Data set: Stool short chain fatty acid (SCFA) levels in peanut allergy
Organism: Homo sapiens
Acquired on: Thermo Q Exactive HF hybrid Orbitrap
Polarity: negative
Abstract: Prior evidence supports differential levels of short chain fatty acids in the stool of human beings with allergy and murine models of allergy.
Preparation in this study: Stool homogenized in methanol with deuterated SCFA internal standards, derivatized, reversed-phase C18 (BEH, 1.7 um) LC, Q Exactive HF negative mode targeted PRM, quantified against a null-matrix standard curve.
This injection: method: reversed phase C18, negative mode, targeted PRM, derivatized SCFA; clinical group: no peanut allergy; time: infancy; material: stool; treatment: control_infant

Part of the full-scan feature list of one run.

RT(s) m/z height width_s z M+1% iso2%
472 185.0226 7.1e3 10 - - -
472 293.0061 6.7e3 15 - - -
472 391.0020 6.4e3 4 - - -
472 183.0069 6.2e3 29 - - -
472 293.0258 5.7e3 8 - - -
472 313.0987 8.0e3 3 - - -
472 333.8985 6.8e3 41 - - -
472 189.8702 6.0e3 6 - - -
472 405.0008 6.0e3 6 - - -
472 274.0205 5.9e3 6 - - -
472 207.0083 5.6e3 5 - - -
472 286.0796 8.7e3 3 - - -
472 331.9525 8.2e3 11 - - -
472 449.0074 6.6e3 5 - - -
472 226.9274 6.5e3 3 - - -
473 273.0634 2.4e4 3 - - -
473 355.8623 6.5e3 14 - - -
473 337.0134 5.7e3 2 - - -
473 179.0707 5.5e3 7 - - -
473 190.9932 1.5e4 17 - - -
473 236.9791 1.0e4 29 - - -
473 225.0155 7.1e3 29 - - -
473 329.9554 1.5e4 7 - - -
473 248.9795 6.8e3 9 - - -
473 295.0413 6.6e3 19 - - -
474 170.9868 1.7e4 5 - - -
474 319.9266 7.3e3 6 - - -
474 283.0610 9.9e3 3 - - -
474 196.8849 6.1e3 1 - - -
474 259.0209 5.8e3 5 - - -
474 399.9204 5.8e3 8 - - -
474 326.9887 9.3e3 17 - - -
474 321.9236 6.5e3 5 - - -
474 318.8752 6.1e3 7 - - -
474 168.9803 5.5e3 4 - - -
474 310.0797 1.0e4 3 - - -
474 309.8799 6.1e3 3 - - -
475 339.9841 7.4e3 10 - - -
475 193.0502 6.1e3 3 - - -
475 405.0009 6.1e3 2 - - -
475 186.9819 6.8e3 7 - - -
476 321.0666 1.1e4 3 - - -
476 273.0006 8.6e3 17 - - -
476 343.0226 6.6e3 5 - - -
476 267.0264 5.8e3 4 - - -
476 242.8747 5.7e3 4 - - -
476 298.8615 5.7e3 3 - - -
476 190.9932 1.3e4 6 - - -
476 266.9480 1.1e4 4 - - -
476 206.0068 9.6e3 3 - - -
476 223.0915 9.6e3 3 - - -
476 237.9447 7.7e3 3 - - -
476 322.9977 6.8e3 6 - - -
476 196.8849 6.6e3 5 - - -
476 175.9927 1.9e4 4 - - -
476 201.0149 1.2e4 3 - - -
476 185.0814 5.7e3 2 - - -
476 300.8585 5.7e3 2 - - -
476 252.0127 5.7e3 3 - - -
477 218.8536 5.7e3 4 - - -
477 308.8903 2.0e4 3 - - -
477 310.8874 1.2e4 3 - - -
477 328.9480 8.2e3 4 - - -
477 202.9970 6.4e3 8 - - -
477 185.0026 7.3e3 15 - - -
477 207.0082 6.7e3 2 - - -
477 292.9869 7.5e3 32 - - -
477 227.9667 6.4e3 4 - - -
478 226.9274 5.7e3 5 - - -
478 185.0274 5.7e3 5 - - -
478 170.9867 2.0e4 3 - - -
478 335.0138 6.5e3 10 - - -
478 195.9242 5.6e3 3 - - -
478 291.8840 6.4e3 8 - - -
478 155.8648 5.8e3 4 - - -
478 215.1287 1.3e4 7 - - -
478 365.0081 6.5e3 4 - - -
478 213.8730 5.5e3 3 - - -
479 317.8307 6.9e3 3 - - -
479 321.9236 6.2e3 3 - - -
479 291.8654 5.6e3 2 - - -
479 222.8991 5.7e3 7 - - -
479 228.9906 8.8e3 12 - - -
479 339.2003 6.1e3 7 - - -
479 243.0094 6.0e3 5 - - -
480 222.9998 1.1e4 25 - - -
480 185.0062 5.9e3 4 - - -
480 224.9956 1.5e4 15 - - -
480 315.8336 9.1e3 66 - - -
480 194.9054 7.6e3 27 - - -
480 186.9819 5.9e3 3 - - -
480 449.0074 5.6e3 2 - - -
480 221.8424 5.6e3 2 - - -
480 182.9768 5.5e3 2 - - -
480 444.1279 2.9e4 3 - - -
480 360.1207 1.3e4 2 - - -
480 174.9137 9.2e3 8 - - -
480 215.0134 8.1e3 8 - - -
480 247.0200 6.2e3 7 - - -
481 235.8608 2.1e4 12 - - -
481 362.8761 1.3e4 47 - - -
481 185.0814 6.4e3 3 - - -
481 383.0157 6.0e3 2 - - -
481 324.0172 6.0e3 3 - - -
481 230.7662 2.6e4 4 - - -
481 346.1049 2.4e4 3 - - -
481 315.0075 8.3e3 16 - - -
481 207.8769 7.5e3 7 - - -
481 326.1881 7.0e3 10 - - -
481 295.0213 5.6e3 3 - - -
481 229.1322 2.4e4 3 - - -
481 339.0086 1.5e4 16 - - -
481 353.0245 1.1e4 13 - - -
481 236.7587 1.0e4 2 - - -
481 431.0164 9.3e3 27 - - -
481 365.0245 9.1e3 10 - - -
481 424.8190 7.8e3 1 - - -
481 311.0164 7.2e3 4 - - -
482 336.0761 1.9e4 3 - - -
482 303.0276 1.8e4 5 - - -
482 204.9890 1.7e4 2 - - -
482 325.0324 1.2e4 3 - - -
482 285.0169 1.2e4 11 - - -
482 310.0016 8.9e3 8 - - -
482 300.9918 8.7e3 16 - - -
482 287.0164 1.3e4 22 - - -
482 361.0134 9.7e3 6 - - -
482 239.0148 2.8e4 6 - - -
482 229.0103 2.6e4 37 - - -
482 303.0073 2.1e4 12 - - -
482 233.0043 1.7e4 7 - - -
482 413.0259 1.5e4 8 - - -
482 196.9466 1.3e4 2 - - -
483 214.9946 2.2e4 13 - - -
483 403.1131 2.1e4 4 - - -
483 331.0226 2.0e4 4 - - -
483 198.9225 1.8e4 1 - - -
483 399.0100 2.6e4 10 - - -
483 289.0319 2.6e4 8 - - -
483 350.0129 2.4e4 19 - - -
483 190.9932 2.3e4 2 - - -
483 289.1002 2.2e4 4 - - -
483 298.9964 2.1e4 2 - - -
483 334.0254 2.1e4 3 - - -
483 364.1346 1.9e4 4 - - -
483 347.0339 1.7e4 3 - - -
483 265.0108 1.5e4 3 - - -
484 218.9886 3.0e4 4 - - -
484 170.9867 2.8e4 4 - - -
484 263.1574 2.5e4 3 - - -
484 307.0318 2.4e4 3 - - -
484 300.9025 1.4e4 51 - - -
484 242.9897 3.0e4 6 - - -
484 264.0783 2.9e4 4 - - -
484 263.0053 2.5e4 3 - - -
484 161.8933 2.1e4 4 - - -
484 485.1838 2.0e4 2 - - -
484 199.0020 1.8e4 5 - - -
484 288.9920 2.5e4 7 - - -
484 197.9627 2.0e4 11 - - -
485 313.1237 2.6e4 4 - - -
485 219.9502 1.8e4 2 - - -
485 178.9934 1.4e4 2 - - -
485 439.8889 2.2e4 6 - - -
485 427.9889 1.9e4 2 - - -
485 190.9931 1.7e4 5 - - -
485 260.0623 1.6e4 2 - - -
485 180.8991 1.6e4 4 - - -
485 335.0142 1.3e4 1 - - -
485 182.8995 2.5e4 3 - - -
485 395.0350 1.8e4 1 - - -
485 185.9156 1.6e4 5 - - -
485 182.9210 1.4e4 5 - - -
485 219.0064 1.1e4 2 - - -
486 374.9071 1.7e4 4 - - -
486 189.9206 1.4e4 4 - - -
486 236.7586 1.3e4 4 - - -
486 229.8739 1.2e4 3 - - -
486 162.8383 1.1e4 5 - - -
486 160.9347 1.6e4 3 - - -
486 287.9059 1.3e4 2 - - -
486 330.8996 9.6e3 3 - - -
486 155.8733 9.4e3 4 - - -
486 174.9971 9.2e3 3 - - -
486 165.8937 1.7e4 4 - - -
486 234.9342 1.3e4 3 - - -
486 262.8513 1.0e4 3 - - -
486 168.8355 9.1e3 3 - - -
486 208.9840 8.4e3 2 - - -
486 174.9149 8.4e3 4 - - -
486 154.9274 7.7e3 2 - - -
487 257.8194 3.0e4 3 - - -
487 154.9179 9.1e3 2 - - -
487 253.0305 8.5e3 2 - - -
487 283.9473 6.6e3 1 - - -
487 171.8313 3.1e4 2 - - -
487 255.8223 2.9e4 3 - - -
487 267.8482 1.9e4 6 - - -
487 171.8302 1.6e4 2 - - -
487 172.9407 1.5e4 5 - - -
487 343.8674 1.5e4 4 - - -
487 170.8326 1.3e4 4 - - -
487 202.9862 1.3e4 3 - - -
487 259.8165 1.1e4 3 - - -
487 263.0152 9.6e3 3 - - -
487 247.9237 9.3e3 2 - - -
487 337.0132 8.7e3 2 - - -
487 309.8703 7.3e3 2 - - -
487 208.0724 7.2e3 2 - - -
487 195.0056 7.1e3 2 - - -
487 275.9063 6.4e3 2 - - -
487 233.0243 6.4e3 2 - - -
487 265.8512 2.4e4 4 - - -
487 282.9499 1.6e4 4 - - -
487 173.8284 1.3e4 2 - - -
487 326.1880 8.2e3 2 - - -
487 153.9324 1.5e4 5 - - -
487 170.9867 1.3e4 1 - - -
487 219.0086 1.2e4 2 - - -
487 368.8900 1.1e4 3 - - -
487 307.0225 1.1e4 3 - - -
487 187.8731 9.0e3 2 - - -
487 222.9112 8.7e3 2 - - -
487 215.1286 8.3e3 2 - - -
487 226.9177 8.0e3 2 - - -
487 158.8923 7.5e3 2 - - -
487 200.9193 6.8e3 3 - - -
487 379.0040 6.7e3 2 - - -
488 329.8389 1.3e4 4 - - -
488 317.0072 1.2e4 3 - - -
488 331.9525 9.3e3 2 - - -
488 207.0248 9.0e3 2 - - -
488 299.0268 8.5e3 2 - - -
488 203.8440 8.2e3 3 - - -
488 293.8851 1.5e4 4 - - -
488 199.8047 1.2e4 4 - - -
488 265.9509 9.8e3 3 - - -
488 216.9929 8.1e3 3 - - -
488 164.8948 8.1e3 3 - - -
488 315.8337 7.7e3 2 - - -
488 273.9187 1.2e4 4 - - -
488 310.0017 1.4e4 3 - - -
488 327.9743 1.1e4 4 - - -
488 180.9229 9.8e3 4 - - -
488 301.0319 8.9e3 2 - - -
488 288.9369 8.3e3 3 - - -
488 488.8291 7.1e3 2 - - -
489 165.0186 1.7e4 5 - - -
489 279.9550 1.4e4 4 - - -
489 187.8883 1.3e4 5 - - -
489 350.8588 1.1e4 3 - - -
489 176.9515 1.1e4 5 - - -
489 183.0070 8.6e3 2 - - -
489 343.0227 7.1e3 2 - - -
489 298.9963 1.4e4 3 - - -
489 170.9867 1.5e4 2 - - -
489 325.0325 1.5e4 3 - - -
489 313.0121 1.4e4 2 - - -
489 490.1994 1.4e4 2 - - -
489 396.8915 1.3e4 2 - - -
489 212.9954 3.1e4 6 - - -
489 439.0209 2.4e4 4 - - -
489 218.9887 2.2e4 2 - - -
490 353.0245 2.0e4 1 - - -
490 292.0111 1.8e4 2 - - -
490 190.9932 1.8e4 5 - - -
490 187.0971 1.8e4 5 - - -
490 209.9354 2.7e4 2 - - -
490 283.0014 2.5e4 2 - - -
490 260.0777 2.2e4 4 - - -
490 485.1161 1.8e4 2 - - -
490 170.9863 1.4e4 4 - - -
490 156.8940 1.4e4 24 - - -
490 162.9980 1.4e4 3 - - -
490 403.1131 3.1e4 4 - - -
490 305.0068 2.6e4 5 - - -
490 335.0338 2.6e4 5 - - -
490 313.1237 2.6e4 4 - - -
490 258.9163 2.6e4 2 - - -
490 204.9891 2.5e4 3 - - -
490 203.0134 2.2e4 60 - - -
490 287.0163 2.0e4 6 - - -
490 272.9805 1.7e4 4 - - -
490 361.9984 1.6e4 3 - - -
490 200.9977 1.5e4 6 - - -
491 235.9904 2.6e4 23 - - -
491 213.1042 2.4e4 5 - - -
491 267.0100 2.1e4 14 - - -
491 187.0182 2.1e4 4 - - -
491 176.8835 1.5e4 8 - - -
491 178.2496 1.2e4 3 - - -
491 264.0783 3.0e4 4 - - -
491 253.0106 2.8e4 6 - - -
491 240.9288 2.7e4 3 - - -
491 196.9839 2.5e4 12 - - -
491 299.0162 2.3e4 10 - - -
491 324.9990 2.1e4 4 - - -
491 301.9185 1.9e4 7 - - -
491 168.9887 1.8e4 32 - - -
491 263.1576 1.8e4 3 - - -
491 185.9156 1.7e4 28 - - -
491 334.0255 1.7e4 4 - - -
491 162.0189 1.4e4 70 - - -
492 304.9868 2.8e4 6 - - -
492 334.9976 2.6e4 6 - - -
492 403.1011 2.6e4 2 - - -
492 327.0014 2.5e4 4 - - -
492 320.0656 2.5e4 3 - - -
492 251.0150 2.5e4 8 - - -
492 259.0625 2.4e4 4 - - -
492 173.0225 2.0e4 5 - - -
492 294.9534 1.9e4 3 - - -
492 417.0007 1.7e4 6 - - -
492 333.0348 1.7e4 3 - - -
492 218.9887 2.4e4 4 - - -
492 356.9824 2.3e4 3 - - -
492 321.9850 2.1e4 3 - - -
492 326.0091 1.7e4 3 - - -
492 310.0018 1.5e4 5 - - -
492 180.8127 1.3e4 4 - - -
492 164.8947 1.2e4 4 - - -
492 319.9872 3.0e4 4 - - -
492 320.0561 3.0e4 3 - - -
492 236.9989 2.7e4 7 - - -
492 348.9504 2.4e4 2 - - -
492 231.3308 2.2e4 2 - - -
492 228.1881 2.2e4 2 - - -
492 199.8991 2.0e4 10 - - -
492 375.8783 1.3e4 6 - - -
493 329.0075 2.4e4 6 - - -
493 301.0483 1.8e4 6 - - -
493 322.9748 2.6e4 3 - - -
493 362.8761 1.3e4 62 - - -
494 190.8879 2.6e4 10 - - -
494 219.1313 2.5e4 1 - - -
494 176.9597 2.3e4 6 - - -
494 216.2300 2.0e4 1 - - -
494 366.0866 2.0e4 3 - - -
494 182.8995 1.9e4 62 - - -
494 279.9549 1.7e4 4 - - -
494 178.9932 1.4e4 61 - - -
494 187.8883 1.4e4 25 - - -
494 304.9141 1.3e4 7 - - -
494 374.9070 1.9e4 8 - - -
494 171.8303 1.6e4 2 - - -
494 229.8739 1.5e4 3 - - -
494 181.0092 1.2e4 2 - - -
494 325.9015 8.0e3 23 - - -
494 173.0025 2.8e4 91 - - -
494 188.8871 1.5e4 17 - - -
494 174.9257 1.3e4 21 - - -
494 200.9192 8.3e3 23 - - -
494 212.9106 7.4e3 24 - - -
494 331.1132 3.1e4 3 - - -
494 236.9791 2.1e4 29 - - -
494 214.9947 1.8e4 22 - - -
494 201.9058 1.5e4 25 - - -
494 163.9406 1.2e4 5 - - -
494 188.9327 1.1e4 26 - - -
494 236.7588 1.1e4 5 - - -
494 265.9510 1.1e4 25 - - -
495 204.9891 1.2e4 38 - - -
495 322.1603 1.0e4 4 - - -
495 207.0048 1.0e4 24 - - -
495 185.0026 9.7e3 59 - - -
495 299.0325 6.3e3 2 - - -
495 234.7613 3.1e4 7 - - -
495 224.9955 2.0e4 36 - - -
495 190.9933 1.3e4 24 - - -
495 343.8675 1.2e4 60 - - -
495 221.9027 9.4e3 24 - - -
495 281.0257 1.2e4 49 - - -
495 445.0323 9.2e3 1 - - -
495 433.8720 8.8e3 15 - - -
495 227.9665 7.2e3 3 - - -
495 226.8997 6.7e3 2 - - -
495 445.1120 1.1e4 2 - - -
496 195.8104 2.5e4 34 - - -
496 162.8383 1.1e4 25 - - -
496 219.8453 1.0e4 24 - - -
496 333.8984 5.9e3 2 - - -
496 420.8418 1.6e4 63 - - -
496 194.9055 8.3e3 3 - - -
496 168.0296 6.5e3 12 - - -
496 242.8747 7.0e3 6 - - -
496 339.9089 5.9e3 9 - - -
497 265.8512 2.6e4 62 - - -
497 361.8728 1.4e4 60 - - -
497 192.8900 8.1e3 44 - - -
497 269.0257 7.9e3 40 - - -
497 222.8991 6.4e3 8 - - -
497 409.0146 6.2e3 6 - - -
497 241.8825 2.2e4 62 - - -
497 174.9963 8.3e3 15 - - -
497 251.0513 6.0e3 6 - - -
497 153.0161 6.8e3 11 - - -
497 314.8511 6.7e3 3 - - -
497 411.0102 6.6e3 3 - - -
497 235.8511 6.1e3 13 - - -
497 214.0484 6.0e3 3 - - -
